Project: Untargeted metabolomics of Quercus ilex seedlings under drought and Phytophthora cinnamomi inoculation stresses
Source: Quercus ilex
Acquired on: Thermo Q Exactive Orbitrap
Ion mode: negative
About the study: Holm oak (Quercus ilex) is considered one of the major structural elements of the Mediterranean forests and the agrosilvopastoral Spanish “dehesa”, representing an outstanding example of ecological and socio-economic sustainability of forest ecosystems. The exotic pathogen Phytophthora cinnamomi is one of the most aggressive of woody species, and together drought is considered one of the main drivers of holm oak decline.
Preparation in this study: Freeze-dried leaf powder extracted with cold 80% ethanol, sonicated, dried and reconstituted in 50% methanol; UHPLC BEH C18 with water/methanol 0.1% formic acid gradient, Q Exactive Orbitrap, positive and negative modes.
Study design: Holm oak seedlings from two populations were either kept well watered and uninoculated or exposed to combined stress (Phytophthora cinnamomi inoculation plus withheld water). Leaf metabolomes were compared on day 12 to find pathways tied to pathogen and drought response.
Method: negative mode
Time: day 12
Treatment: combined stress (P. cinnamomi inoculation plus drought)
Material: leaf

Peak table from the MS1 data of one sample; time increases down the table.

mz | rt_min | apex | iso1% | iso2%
767.331 | 8.39 | 4.6e5 | - | -
401.181 | 8.40 | 1.5e6 | - | -
463.161 | 8.40 | 7.2e5 | - | -
611.177 | 8.40 | 5.7e5 | - | -
406.289 | 8.40 | 4.2e5 | - | -
473.273 | 8.40 | 3.8e5 | - | -
561.291 | 8.41 | 4.6e5 | 19 | -
425.252 | 8.43 | 4.1e5 | - | -
101.934 | 8.44 | 2.9e6 | - | -
357.264 | 8.44 | 2.3e6 | 23 | -
483.245 | 8.44 | 7.0e5 | - | -
113.558 | 8.44 | 3.7e5 | - | -
99.926 | 8.45 | 8.3e5 | - | -
447.260 | 8.45 | 5.7e5 | - | -
577.286 | 8.47 | 1.6e6 | 29 | -
227.129 | 8.47 | 3.7e5 | - | -
227.165 | 8.48 | 2.8e6 | - | -
117.929 | 8.48 | 2.7e6 | - | -
693.385 | 8.48 | 1.5e6 | - | -
761.373 | 8.48 | 8.5e5 | - | -
599.308 | 8.48 | 5.1e5 | - | -
295.152 | 8.48 | 4.4e5 | - | -
239.129 | 8.49 | 1.8e6 | 14 | -
553.359 | 8.51 | 6.5e5 | 37 | -
99.926 | 8.52 | 9.0e5 | - | -
287.223 | 8.54 | 3.2e6 | 16 | -
355.210 | 8.54 | 4.4e5 | - | -
91.004 | 8.55 | 4.0e6 | - | -
389.291 | 8.55 | 1.6e6 | 21 | -
579.302 | 8.55 | 5.3e5 | - | -
112.419 | 8.55 | 4.5e5 | - | -
453.249 | 8.56 | 5.6e5 | - | -
113.557 | 8.56 | 4.2e5 | - | -
101.934 | 8.58 | 3.1e6 | - | -
112.982 | 8.58 | 2.8e6 | - | -
357.264 | 8.59 | 3.2e6 | 23 | -
551.343 | 8.59 | 6.4e5 | 38 | -
425.252 | 8.59 | 5.9e5 | 21 | -
210.077 | 8.60 | 4.0e5 | - | -
112.945 | 8.60 | 3.6e5 | - | -
937.181 | 8.62 | 1.0e6 | 51 | -
891.175 | 8.62 | 6.2e5 | - | -
281.139 | 8.62 | 6.0e5 | - | -
559.276 | 8.62 | 5.5e5 | - | -
315.181 | 8.62 | 5.3e5 | - | -
955.139 | 8.62 | 5.0e5 | 58 | -
114.990 | 8.64 | 1.8e6 | - | -
361.163 | 8.64 | 7.5e5 | - | -
447.260 | 8.64 | 6.5e5 | 30 | -
255.106 | 8.66 | 1.1e6 | - | -
459.202 | 8.66 | 6.1e5 | - | -
311.186 | 8.66 | 5.5e5 | - | -
113.557 | 8.66 | 3.9e5 | - | -
112.982 | 8.67 | 2.8e6 | - | -
102.957 | 8.67 | 1.1e6 | - | -
353.160 | 8.67 | 1.1e6 | - | -
555.244 | 8.67 | 4.6e5 | - | -
685.344 | 8.67 | 4.5e5 | 46 | -
154.928 | 8.67 | 4.4e5 | - | -
763.388 | 8.67 | 3.9e5 | 52 | -
112.417 | 8.67 | 3.7e5 | - | -
112.982 | 8.69 | 2.8e6 | - | -
695.401 | 8.69 | 9.3e5 | 38 | -
519.223 | 8.69 | 5.8e5 | - | -
579.280 | 8.69 | 5.4e5 | 35 | -
459.294 | 8.70 | 3.7e5 | - | -
357.264 | 8.71 | 4.1e6 | 20 | -
513.270 | 8.71 | 8.2e5 | - | -
425.252 | 8.71 | 6.9e5 | 19 | -
535.276 | 8.71 | 5.5e5 | 35 | -
101.934 | 8.73 | 3.0e6 | - | -
113.024 | 8.73 | 8.8e5 | - | -
102.957 | 8.74 | 9.8e5 | - | -
697.416 | 8.74 | 5.5e5 | 42 | -
387.275 | 8.74 | 4.3e5 | - | -
427.064 | 8.75 | 7.6e5 | - | -
311.222 | 8.75 | 6.6e5 | - | -
937.181 | 8.77 | 1.9e6 | 42 | -
955.139 | 8.77 | 4.7e5 | 63 | -
845.169 | 8.77 | 4.2e5 | - | -
549.327 | 8.77 | 3.9e5 | - | -
577.286 | 8.78 | 2.7e6 | 28 | -
645.273 | 8.78 | 5.1e5 | 29 | -
243.160 | 8.81 | 1.0e6 | - | -
194.082 | 8.82 | 1.7e6 | - | -
308.075 | 8.82 | 6.6e5 | - | -
187.134 | 8.82 | 3.9e5 | - | -
575.270 | 8.84 | 1.0e6 | 29 | -
271.097 | 8.84 | 3.6e5 | - | -
335.223 | 8.85 | 4.9e5 | - | -
101.934 | 8.86 | 3.3e6 | - | -
456.219 | 8.86 | 7.7e5 | - | -
313.238 | 8.88 | 1.2e6 | 20 | -
285.113 | 8.88 | 5.0e5 | - | -
695.401 | 8.88 | 3.7e5 | 45 | -
391.306 | 8.89 | 3.0e6 | 25 | -
459.294 | 8.89 | 3.8e5 | - | -
112.981 | 8.90 | 2.9e6 | - | -
114.990 | 8.90 | 1.7e6 | - | -
459.202 | 8.90 | 1.6e6 | 25 | -
102.957 | 8.90 | 1.1e6 | - | -
99.926 | 8.90 | 9.7e5 | - | -
284.916 | 8.90 | 6.3e5 | - | -
113.557 | 8.92 | 4.3e5 | - | -
112.972 | 8.92 | 3.7e5 | - | -
445.244 | 8.93 | 1.5e6 | 27 | -
490.339 | 8.93 | 5.9e5 | - | -
395.244 | 8.96 | 6.6e5 | - | -
579.301 | 8.97 | 3.6e5 | - | -
841.459 | 8.99 | 3.3e6 | 47 | 13
389.291 | 8.99 | 3.3e6 | 23 | -
909.446 | 8.99 | 9.9e5 | 45 | -
252.903 | 8.99 | 4.8e5 | - | -
331.249 | 9.00 | 1.5e6 | - | -
337.238 | 9.00 | 4.4e5 | - | -
78.959 | 9.01 | 1.7e6 | - | -
313.238 | 9.03 | 5.8e5 | - | -
248.581 | 9.03 | 4.0e5 | - | -
733.438 | 9.03 | 3.6e5 | - | -
412.966 | 9.04 | 1.7e6 | - | -
368.976 | 9.04 | 7.3e5 | - | -
197.963 | 9.05 | 1.1e6 | - | -
446.267 | 9.05 | 8.0e5 | - | -
118.927 | 9.05 | 6.4e5 | - | -
384.267 | 9.05 | 5.3e5 | - | -
566.188 | 9.05 | 5.2e5 | 45 | -
841.459 | 9.07 | 2.5e6 | 52 | -
216.013 | 9.07 | 4.8e5 | - | -
248.950 | 9.07 | 4.5e5 | - | -
530.271 | 9.07 | 3.8e5 | - | -
212.911 | 9.08 | 1.9e6 | - | -
208.098 | 9.08 | 8.3e5 | - | -
322.090 | 9.08 | 4.1e5 | - | -
112.982 | 9.09 | 2.8e6 | - | -
627.263 | 9.09 | 1.0e6 | 28 | -
679.406 | 9.12 | 4.1e6 | 41 | -
747.394 | 9.12 | 3.4e6 | 47 | -
765.352 | 9.12 | 1.3e6 | 53 | -
677.390 | 9.12 | 1.1e6 | 35 | -
745.378 | 9.12 | 8.2e5 | - | -
313.238 | 9.12 | 7.3e5 | - | -
695.401 | 9.13 | 1.8e6 | 42 | 12
102.957 | 9.13 | 9.8e5 | - | -
763.388 | 9.13 | 5.6e5 | 39 | -
112.419 | 9.13 | 4.3e5 | - | -
493.244 | 9.15 | 3.0e6 | 26 | -
112.982 | 9.15 | 2.7e6 | - | -
561.232 | 9.15 | 6.1e5 | - | -
339.254 | 9.16 | 2.5e6 | 22 | -
407.241 | 9.16 | 4.2e5 | - | -
377.194 | 9.16 | 3.6e5 | - | -
101.934 | 9.18 | 3.3e6 | - | -
309.207 | 9.18 | 2.2e6 | 18 | -
349.215 | 9.18 | 2.1e6 | 21 | 36
269.122 | 9.19 | 3.0e6 | 15 | -
257.176 | 9.19 | 3.7e5 | - | -
253.083 | 9.20 | 5.8e5 | - | -
695.401 | 9.22 | 1.1e6 | - | -
311.223 | 9.23 | 4.9e5 | - | -
561.291 | 9.24 | 3.7e6 | 28 | 6
112.982 | 9.24 | 3.4e6 | - | -
575.307 | 9.24 | 1.2e6 | 25 | -
575.271 | 9.24 | 1.0e6 | 24 | -
113.024 | 9.24 | 8.2e5 | - | -
629.279 | 9.24 | 6.8e5 | - | -
239.067 | 9.26 | 1.5e6 | - | -
112.946 | 9.27 | 3.6e5 | - | -
233.155 | 9.28 | 2.5e6 | 18 | -
91.004 | 9.30 | 3.6e6 | - | -
89.024 | 9.30 | 1.0e6 | - | -
409.257 | 9.30 | 9.4e5 | 27 | -
477.244 | 9.30 | 3.7e5 | - | -
101.934 | 9.31 | 3.6e6 | - | -
102.957 | 9.32 | 1.4e6 | - | -
184.916 | 9.32 | 1.2e6 | - | -
99.926 | 9.32 | 1.0e6 | - | -
283.137 | 9.32 | 5.0e5 | - | -
78.959 | 9.34 | 1.6e6 | - | -
248.080 | 9.34 | 1.3e6 | - | -
391.306 | 9.34 | 4.2e5 | - | -
257.212 | 9.35 | 5.1e5 | - | -
387.286 | 9.36 | 1.6e6 | - | -
247.170 | 9.36 | 4.8e5 | - | -
679.406 | 9.38 | 7.8e5 | - | -
555.330 | 9.39 | 3.2e6 | 31 | -
266.919 | 9.39 | 2.6e6 | - | -
623.317 | 9.39 | 1.2e6 | 32 | -
691.305 | 9.39 | 4.8e5 | - | -
114.990 | 9.41 | 1.8e6 | - | -
112.992 | 9.41 | 7.0e5 | - | -
311.223 | 9.42 | 4.7e5 | - | -
112.982 | 9.43 | 3.0e6 | - | -
102.957 | 9.43 | 1.1e6 | - | -
118.927 | 9.43 | 5.8e5 | - | -
112.993 | 9.45 | 4.5e5 | - | -
283.137 | 9.47 | 1.7e6 | 18 | -
112.418 | 9.47 | 3.7e5 | - | -
112.982 | 9.49 | 2.9e6 | - | -
413.254 | 9.49 | 1.3e6 | 22 | -
277.144 | 9.49 | 7.6e5 | - | -
367.191 | 9.49 | 5.5e5 | 20 | -
113.556 | 9.49 | 4.5e5 | - | -
112.419 | 9.49 | 4.4e5 | - | -
101.934 | 9.50 | 3.5e6 | - | -
285.113 | 9.50 | 5.5e5 | - | -
313.238 | 9.54 | 6.6e5 | - | -
497.348 | 9.55 | 4.0e5 | - | -
422.327 | 9.58 | 2.2e6 | - | -
101.934 | 9.60 | 3.4e6 | - | -
705.328 | 9.60 | 5.3e5 | - | -
112.989 | 9.62 | 2.0e6 | - | -
313.238 | 9.62 | 1.7e6 | 20 | -
221.155 | 9.64 | 1.9e6 | - | -
112.417 | 9.65 | 4.6e5 | - | -
291.197 | 9.66 | 1.1e6 | 15 | -
113.557 | 9.66 | 5.0e5 | - | -
315.254 | 9.66 | 4.4e5 | - | -
112.982 | 9.68 | 3.5e6 | - | -
417.228 | 9.69 | 4.5e5 | - | -
98.939 | 9.70 | 1.1e6 | - | -
429.187 | 9.72 | 1.8e6 | - | -
497.175 | 9.72 | 5.5e5 | - | -
269.131 | 9.72 | 4.5e5 | - | -
112.982 | 9.76 | 3.0e6 | - | -
112.991 | 9.76 | 2.2e6 | - | -
320.891 | 9.76 | 4.4e5 | - | -
113.025 | 9.77 | 6.9e5 | - | -
669.349 | 9.80 | 2.4e6 | 37 | 10
102.957 | 9.80 | 1.3e6 | - | -
198.932 | 9.80 | 9.6e5 | - | -
285.207 | 9.80 | 3.6e5 | - | -
737.336 | 9.81 | 5.2e5 | 37 | -
112.982 | 9.82 | 2.8e6 | - | -
315.254 | 9.82 | 1.0e6 | - | -
102.932 | 9.85 | 1.2e6 | - | -
271.228 | 9.85 | 7.6e5 | - | -
165.041 | 9.85 | 3.6e5 | - | -
238.931 | 9.87 | 5.7e5 | - | -
112.946 | 9.87 | 4.1e5 | - | -
365.140 | 9.91 | 1.3e6 | 19 | -
433.128 | 9.91 | 4.7e5 | - | -
112.418 | 9.91 | 4.5e5 | - | -
101.934 | 9.92 | 3.8e6 | - | -
78.959 | 9.92 | 1.4e6 | - | -
102.957 | 9.92 | 1.2e6 | - | -
295.228 | 9.93 | 2.5e6 | 18 | -
492.354 | 9.93 | 7.0e5 | - | -
450.359 | 9.96 | 5.8e5 | - | -
669.349 | 9.99 | 1.6e6 | 34 | -
585.341 | 9.99 | 3.7e5 | - | -
154.974 | 10.01 | 2.9e6 | - | -
857.340 | 10.01 | 2.6e6 | 42 | -
773.336 | 10.01 | 1.3e6 | - | -
99.926 | 10.01 | 1.1e6 | - | -
102.932 | 10.01 | 1.0e6 | - | -
925.327 | 10.01 | 9.2e5 | - | -
80.154 | 10.01 | 7.5e5 | - | -
280.898 | 10.01 | 6.3e5 | - | -
152.978 | 10.01 | 6.2e5 | - | -
415.318 | 10.01 | 5.9e5 | - | -
248.950 | 10.01 | 5.3e5 | - | -
469.332 | 10.01 | 4.0e5 | - | -
112.982 | 10.03 | 2.9e6 | - | -
311.223 | 10.03 | 1.4e6 | - | -
113.558 | 10.04 | 4.0e5 | - | -
112.982 | 10.06 | 3.0e6 | - | -
102.957 | 10.06 | 1.2e6 | - | -
419.301 | 10.08 | 9.1e5 | - | -
613.280 | 10.10 | 1.3e6 | 49 | -
630.302 | 10.10 | 1.0e6 | - | -
857.340 | 10.11 | 1.8e6 | - | -
248.947 | 10.11 | 5.8e5 | - | -
781.463 | 10.11 | 3.6e5 | - | -
474.262 | 10.12 | 3.8e6 | 20 | -
365.231 | 10.12 | 2.8e6 | - | -
607.323 | 10.12 | 2.1e6 | 35 | -
433.218 | 10.12 | 1.3e6 | - | -
295.228 | 10.12 | 5.4e5 | - | -
102.957 | 10.14 | 9.4e5 | - | -
333.135 | 10.16 | 4.0e6 | 12 | -
401.122 | 10.16 | 1.3e6 | - | -
116.921 | 10.16 | 7.7e5 | - | -
469.110 | 10.16 | 7.1e5 | - | -
695.287 | 10.18 | 2.5e6 | - | -
131.944 | 10.18 | 2.0e6 | - | -
611.283 | 10.18 | 1.6e6 | 29 | -
549.283 | 10.18 | 1.3e6 | - | -
646.261 | 10.18 | 7.0e5 | - | -
132.923 | 10.19 | 6.7e5 | - | -
630.302 | 10.21 | 1.7e6 | - | -
474.262 | 10.22 | 4.0e6 | 25 | -
365.140 | 10.22 | 6.2e5 | 19 | -
478.390 | 10.23 | 1.8e6 | - | -
997.516 | 10.23 | 4.9e5 | 72 | -
527.286 | 10.23 | 4.5e5 | - | -
379.156 | 10.25 | 1.7e6 | 22 | -
447.143 | 10.25 | 5.3e5 | 25 | -
279.163 | 10.25 | 4.0e5 | - | -
471.348 | 10.26 | 3.5e6 | 30 | -
517.353 | 10.26 | 2.2e6 | 33 | -
695.287 | 10.26 | 2.1e6 | - | -
539.335 | 10.26 | 1.9e6 | 39 | -
791.368 | 10.26 | 1.5e6 | - | -
607.323 | 10.26 | 1.1e6 | 28 | -
277.217 | 10.26 | 5.7e5 | - | -
675.309 | 10.26 | 4.7e5 | - | -
204.970 | 10.26 | 4.1e5 | - | -
485.275 | 10.27 | 3.1e6 | 30 | 8
112.982 | 10.27 | 3.0e6 | - | -
553.263 | 10.27 | 1.3e6 | 28 | -
334.906 | 10.27 | 3.8e5 | - | -
299.259 | 10.29 | 4.0e6 | 16 | -
112.982 | 10.29 | 3.0e6 | - | -
102.957 | 10.29 | 1.2e6 | - | -
367.246 | 10.29 | 6.9e5 | - | -
249.150 | 10.30 | 6.3e5 | - | -
899.464 | 10.30 | 3.8e5 | 55 | -
365.140 | 10.31 | 5.6e5 | - | -
469.280 | 10.31 | 4.5e5 | - | -
723.380 | 10.34 | 3.8e6 | 38 | -
564.330 | 10.34 | 3.0e6 | 29 | -
99.926 | 10.34 | 1.2e6 | - | -
632.318 | 10.34 | 5.5e5 | - | -
476.278 | 10.36 | 2.6e6 | 26 | -
323.168 | 10.36 | 6.0e5 | 18 | -
241.072 | 10.36 | 5.9e5 | - | -
459.312 | 10.37 | 4.6e5 | - | -
519.369 | 10.38 | 1.9e6 | 30 | -
587.356 | 10.38 | 1.3e6 | 42 | -
629.315 | 10.41 | 1.7e6 | 28 | -
78.959 | 10.41 | 1.4e6 | - | -
883.469 | 10.41 | 5.1e5 | 42 | -
175.025 | 10.41 | 4.6e5 | - | -
564.330 | 10.44 | 3.7e6 | 29 | -
632.318 | 10.44 | 6.2e5 | - | -
593.273 | 10.45 | 3.1e6 | 32 | 8
577.268 | 10.45 | 2.9e6 | 27 | -
476.278 | 10.45 | 2.4e6 | 30 | -
661.261 | 10.45 | 4.6e5 | - | -
118.927 | 10.45 | 4.0e5 | - | -
277.184 | 10.46 | 6.3e5 | - | -
279.163 | 10.46 | 5.5e5 | - | -
113.557 | 10.46 | 4.2e5 | - | -
112.419 | 10.46 | 4.1e5 | - | -
112.945 | 10.48 | 3.8e5 | - | -
98.939 | 10.49 | 1.2e6 | - | -
519.369 | 10.50 | 1.1e6 | - | -
725.396 | 10.50 | 9.5e5 | 45 | -
462.162 | 10.50 | 5.8e5 | - | -
487.291 | 10.50 | 5.3e5 | - | -
587.356 | 10.50 | 5.2e5 | - | -
513.131 | 10.50 | 4.2e5 | 27 | -
101.934 | 10.52 | 3.7e6 | - | -
767.368 | 10.52 | 1.6e6 | 38 | -
377.161 | 10.52 | 1.5e6 | 13 | -
529.146 | 10.52 | 1.2e6 | - | -
445.144 | 10.52 | 4.9e5 | - | -
523.129 | 10.53 | 4.2e5 | - | -
112.982 | 10.55 | 3.0e6 | - | -
102.957 | 10.55 | 1.1e6 | - | -
325.200 | 10.55 | 3.7e5 | - | -
665.121 | 10.55 | 3.6e5 | 27 | -
271.228 | 10.56 | 7.9e5 | - | -
461.159 | 10.57 | 2.5e6 | - | -
577.268 | 10.57 | 2.1e6 | 26 | -
537.328 | 10.57 | 1.7e6 | - | -
113.557 | 10.57 | 5.0e5 | - | -
530.149 | 10.57 | 3.5e5 | - | -
379.156 | 10.59 | 1.3e6 | - | -
634.334 | 10.59 | 1.3e6 | - | -
725.396 | 10.59 | 8.5e5 | - | -
597.134 | 10.59 | 6.5e5 | 23 | -
455.142 | 10.59 | 4.8e5 | 30 | -
447.143 | 10.59 | 4.7e5 | - | -
478.294 | 10.60 | 1.2e6 | - | -
519.369 | 10.60 | 1.1e6 | 40 | -
452.278 | 10.61 | 1.8e6 | - | -
279.163 | 10.61 | 1.1e6 | - | -
523.340 | 10.63 | 3.1e6 | 34 | -
407.222 | 10.63 | 2.6e6 | - | -
501.359 | 10.63 | 2.3e6 | - | -
593.273 | 10.63 | 1.9e6 | 29 | -
591.328 | 10.63 | 1.3e6 | - | -
339.233 | 10.63 | 4.9e5 | - | -
563.343 | 10.64 | 3.9e6 | 33 | -
128.950 | 10.64 | 9.8e5 | - | -
631.331 | 10.64 | 8.8e5 | - | -
112.982 | 10.65 | 2.8e6 | - | -
537.328 | 10.65 | 1.9e6 | 31 | -
605.315 | 10.65 | 4.2e5 | - | -
463.291 | 10.67 | 6.6e5 | - | -
277.217 | 10.67 | 4.5e5 | - | -
271.228 | 10.70 | 1.1e6 | - | -
421.188 | 10.70 | 9.6e5 | - | -
563.343 | 10.72 | 2.1e6 | - | -
523.340 | 10.72 | 1.3e6 | - | -
455.353 | 10.72 | 1.0e6 | - | -
501.358 | 10.72 | 5.4e5 | 43 | -
78.959 | 10.74 | 1.5e6 | - | -
489.307 | 10.74 | 4.9e5 | - | -
